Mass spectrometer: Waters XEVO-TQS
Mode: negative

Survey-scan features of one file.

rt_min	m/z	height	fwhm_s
2.96	232.775	8.6e6	26
2.96	232.967	8.5e6	32
2.96	233.031	8.5e6	11
2.96	232.839	7.8e6	32
2.96	232.647	6.6e6	32
2.96	233.160	6.5e6	34
2.96	232.711	6.1e6	34
2.96	235.080	6.0e6	34
2.96	232.583	5.5e6	34
2.96	235.016	5.3e6	40
2.96	134.759	4.8e6	16
2.96	134.823	4.7e6	18
3.00	234.696	6.2e6	13
3.00	217.411	5.0e6	42
3.05	140.969	3.9e7	11
3.05	141.097	3.9e7	11
3.05	140.777	3.8e7	11
3.05	141.033	3.8e7	11
3.05	140.905	3.7e7	16
3.05	141.161	3.6e7	11
3.05	140.713	3.2e7	11
3.05	141.225	3.0e7	11
3.05	140.841	2.9e7	16
3.05	140.649	2.9e7	11
3.05	140.585	2.7e7	11
3.05	141.289	2.3e7	16
3.05	140.521	2.2e7	11
3.05	141.353	1.2e7	16
3.05	140.457	8.9e6	16
3.05	141.417	7.2e6	16
3.18	164.978	1.6e7	8
3.18	164.850	1.5e7	11
3.18	164.786	1.3e7	18
3.18	164.722	1.2e7	18
3.18	164.658	1.1e7	18
3.18	164.593	1.0e7	13
3.18	165.298	8.9e6	18
3.18	121.122	7.3e6	16
3.18	165.362	6.4e6	18
3.18	121.058	6.1e6	8
3.18	120.994	5.2e6	11
3.18	120.674	4.9e6	16
3.18	120.866	4.7e6	16
3.18	120.738	4.5e6	8
3.22	165.042	1.3e7	11
3.22	165.170	1.3e7	11
3.22	164.914	1.2e7	18
3.22	165.106	9.7e6	11
3.22	165.234	9.6e6	11
3.22	164.529	6.5e6	18
3.22	121.186	4.6e6	11
3.80	97.113	1.3e7	8
3.84	97.049	1.9e7	8
3.84	96.857	1.7e7	8
3.84	96.921	1.6e7	8
3.84	96.601	1.5e7	8
3.84	96.985	1.3e7	8
3.84	96.793	1.3e7	8
3.84	96.729	1.2e7	8
3.84	96.665	1.2e7	8
3.84	97.177	1.2e7	8
3.84	97.241	9.7e6	8
3.84	96.537	8.5e6	8
3.84	174.581	5.4e6	13
3.84	174.965	5.2e6	13
3.84	320.992	5.1e6	13
3.84	174.901	4.7e6	16
3.84	174.709	4.6e6	13
3.84	174.837	4.6e6	16
3.84	175.093	4.4e6	18
3.93	240.842	4.7e6	24
3.93	240.778	4.6e6	34
3.97	237.961	5.0e6	11
3.97	240.650	4.7e6	18
3.97	238.793	4.4e6	18
4.28	234.824	4.5e6	32
4.67	95.128	5.4e6	13
5.29	201.086	4.9e6	40
5.29	200.701	4.5e6	18
5.82	216.514	1.6e7	40
5.86	216.963	3.2e7	32
5.86	216.899	3.1e7	34
5.86	216.771	2.5e7	37
5.86	216.707	2.4e7	34
5.86	216.642	2.4e7	29
5.86	216.578	1.6e7	37
5.86	217.347	1.3e7	34
5.90	217.027	3.0e7	32
5.90	217.155	2.9e7	32
5.90	217.219	2.9e7	32
5.90	217.091	2.7e7	32
5.90	216.835	2.6e7	37
5.90	217.411	7.4e6	26
5.90	175.029	5.2e6	21
5.90	174.773	4.6e6	21
5.95	217.283	1.9e7	40
5.95	216.450	9.1e6	37
5.95	216.386	6.7e6	16
14.77	172.916	4.4e6	26
14.86	310.941	9.3e6	11
14.86	293.017	9.1e6	11
14.86	292.697	8.8e6	13
14.86	292.889	8.0e6	13
14.86	293.337	7.8e6	16
14.86	292.953	7.7e6	21
14.86	292.825	7.1e6	11
14.86	292.761	6.2e6	16
14.86	325.281	6.1e6	13
14.86	311.262	5.1e6	11
14.86	324.769	5.0e6	8
14.86	310.813	5.0e6	8
14.86	255.246	4.8e6	16
14.86	310.685	4.8e6	21
14.86	255.054	4.5e6	18
14.91	283.158	1.0e7	13
14.91	338.981	7.8e6	11
14.91	339.045	7.8e6	8
14.91	338.725	7.7e6	13
14.91	339.429	7.4e6	11
14.91	283.350	6.9e6	8
14.91	339.301	6.8e6	13
14.91	282.838	6.8e6	11
14.91	339.365	5.7e6	16
16.35	94.808	1.4e7	26
16.35	95.000	1.3e7	29
16.35	94.680	1.3e7	26
16.35	95.256	9.1e6	24
16.40	172.788	1.4e7	29
16.40	172.724	1.3e7	34
16.40	172.980	1.3e7	47
16.40	172.660	1.2e7	32
16.40	173.108	1.1e7	42
16.40	172.532	9.9e6	40
16.40	77.137	8.8e6	24
16.40	119.201	8.2e6	26
16.40	172.468	8.0e6	26
16.40	76.881	8.0e6	47
16.40	76.817	7.9e6	40
16.40	76.689	7.9e6	32
16.40	118.945	7.8e6	71
16.40	94.488	7.8e6	26
16.40	118.881	7.4e6	50
16.40	119.329	4.8e6	37
16.44	256.911	1.6e7	55
16.44	172.852	1.5e7	29
16.44	172.916	1.4e7	45
16.44	95.192	1.3e7	26
16.44	172.596	1.2e7	24
16.44	94.872	1.2e7	29
16.44	94.936	1.2e7	29
16.44	76.753	1.1e7	16
16.44	94.616	1.1e7	26
16.44	77.073	9.5e6	18
16.44	154.670	9.1e6	34
16.44	94.552	8.7e6	29
16.44	119.073	8.4e6	58
16.44	154.542	8.1e6	40
16.44	77.201	8.1e6	13
16.44	155.182	7.7e6	29
16.44	76.625	7.3e6	26
16.44	76.945	7.0e6	34
16.44	77.009	6.9e6	34
16.44	76.561	6.8e6	26
16.44	95.320	6.2e6	32
16.44	118.561	5.1e6	37
16.44	76.497	5.1e6	24
16.44	118.625	5.1e6	42
16.44	234.824	5.1e6	92
16.44	254.542	4.6e6	66
16.49	95.128	1.5e7	21
16.49	154.862	1.1e7	37
16.49	94.744	1.1e7	26
16.49	154.734	1.1e7	29
16.49	256.783	1.1e7	105
16.49	118.817	1.1e7	21
16.49	154.990	9.8e6	24
16.49	118.753	9.1e6	21
16.49	154.926	9.1e6	37
16.49	119.137	9.0e6	42
16.49	292.697	8.9e6	300
16.49	154.798	8.8e6	34
16.49	232.391	8.4e6	40
16.49	197.244	8.3e6	29
16.49	196.924	8.3e6	58
16.49	196.668	8.3e6	69
16.49	119.009	8.2e6	29
16.49	196.860	8.0e6	69
16.49	154.478	7.2e6	26
16.49	314.975	6.9e6	84
16.49	196.540	6.1e6	53
16.49	119.265	5.6e6	45
16.49	118.689	5.3e6	55
16.53	173.044	1.4e7	37
16.53	95.064	1.3e7	29
16.53	232.583	1.2e7	42
16.53	173.172	1.2e7	37
16.53	232.455	1.2e7	45
16.53	257.103	9.9e6	95
16.53	256.655	9.6e6	97
16.53	257.167	9.3e6	100
